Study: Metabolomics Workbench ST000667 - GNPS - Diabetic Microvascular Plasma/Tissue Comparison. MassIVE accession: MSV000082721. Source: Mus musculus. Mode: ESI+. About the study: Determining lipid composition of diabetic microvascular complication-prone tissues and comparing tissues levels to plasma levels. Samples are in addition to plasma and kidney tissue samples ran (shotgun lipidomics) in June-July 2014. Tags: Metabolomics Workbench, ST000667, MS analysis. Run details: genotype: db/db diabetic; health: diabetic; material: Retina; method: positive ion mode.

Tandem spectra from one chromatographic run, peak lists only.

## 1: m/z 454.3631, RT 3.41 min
149.0228: 1000 | 69.0470: 715 | 260.0706: 661 | 437.3221: 571 |
141.0983: 487 | 368.9059: 315 | 349.2050: 230 | 127.1139: 185 |
413.2621: 167 | 454.3654: 146 | 283.1807: 69 | 113.1312: 44

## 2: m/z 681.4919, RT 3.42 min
681.4902: 1000 | 672.9755: 336 | 487.4131: 83 | 546.8376: 44 |
385.3612: 37 | 133.0832: 36 | 621.2157: 35 | 177.1125: 31 |
237.0873: 29 | 621.0311: 23 | 221.1394: 23 | 199.1237: 20 |
89.0592: 15

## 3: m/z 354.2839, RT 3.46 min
354.2869: 1000 | 103.0768: 349 | 337.3104: 344 | 175.1321: 238 |
233.9857: 167 | 294.0059: 154 | 337.2233: 143 | 148.8881: 124 |
232.9826: 95 | 59.0626: 87 | 337.2807: 86 | 312.0141: 83 |
276.9333: 78 | 59.0517: 75 | 312.9809: 69 | 251.9966: 62 |
247.9070: 61 | 273.2526: 52 | 163.1317: 50 | 250.9953: 49 |
235.2219: 48 | 232.9223: 48 | 128.9547: 44 | 87.0477: 44 |
301.2824: 41 | 83.0888: 28 | 319.3107: 28 | 195.0352: 22 |
162.9263: 20 | 147.1150: 19 | 55.0564: 17 | 87.0421: 15 |
336.3185: 14 | 294.9445: 13 | 206.9682: 11

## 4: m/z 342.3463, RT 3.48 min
59.0629: 1000 | 284.2924: 212 | 342.3433: 203 | 325.3123: 36 |
265.2223: 34

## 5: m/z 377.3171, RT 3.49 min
256.9651: 1000 | 377.3144: 368 | 274.9739: 332 | 316.9860: 62 |
98.9777: 61 | 123.1159: 58 | 292.9788: 36 | 214.9533: 35 |
340.7758: 31

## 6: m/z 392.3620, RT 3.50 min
59.0633: 1000 | 149.0242: 471 | 150.0255: 221 | 271.9403: 145 |
123.1163: 138 | 256.2621: 96 | 167.0323: 93 | 280.1641: 54 |
167.0415: 51 | 289.9558: 46 | 355.2968: 43 | 81.0734: 37 |
57.0738: 36

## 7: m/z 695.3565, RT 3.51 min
695.3554: 1000 | 579.5187: 247 | 484.8872: 108 | 580.5197: 89 |
59.0595: 66 | 217.0158: 54 | 385.8339: 48

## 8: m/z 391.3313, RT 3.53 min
149.0234: 1000 | 391.3315: 405 | 167.0339: 150 | 279.1592: 84 |
123.1166: 65 | 374.3176: 40 | 121.0311: 38

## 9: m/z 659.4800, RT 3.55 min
659.4754: 1000 | 460.2694: 157 | 465.3839: 53 | 133.0865: 14

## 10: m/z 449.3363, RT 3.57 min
449.3328: 1000 | 59.0632: 898 | 404.9748: 136 | 212.9704: 123 |
302.9641: 117 | 269.1458: 111 | 212.2141: 98 | 238.9515: 96 |
282.1957: 85 | 326.2098: 61 | 184.0831: 46 | 432.1868: 35 |
345.0921: 31

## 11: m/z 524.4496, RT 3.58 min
524.4459: 1000 | 507.4161: 444 | 507.4375: 234 | 283.1747: 145 |
489.3815: 135 | 133.0864: 88 | 265.1667: 33 | 239.1451: 31 |
57.0743: 31 | 85.1039: 30 | 177.1128: 29 | 489.4084: 27 |
89.0613: 26 | 125.1295: 18 | 195.0317: 17

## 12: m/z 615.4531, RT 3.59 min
615.4509: 1000 | 606.9298: 278 | 133.0834: 138 | 177.1117: 95 |
421.2268: 67 | 221.1457: 65 | 89.0614: 51 | 195.0313: 18 |
117.0869: 14
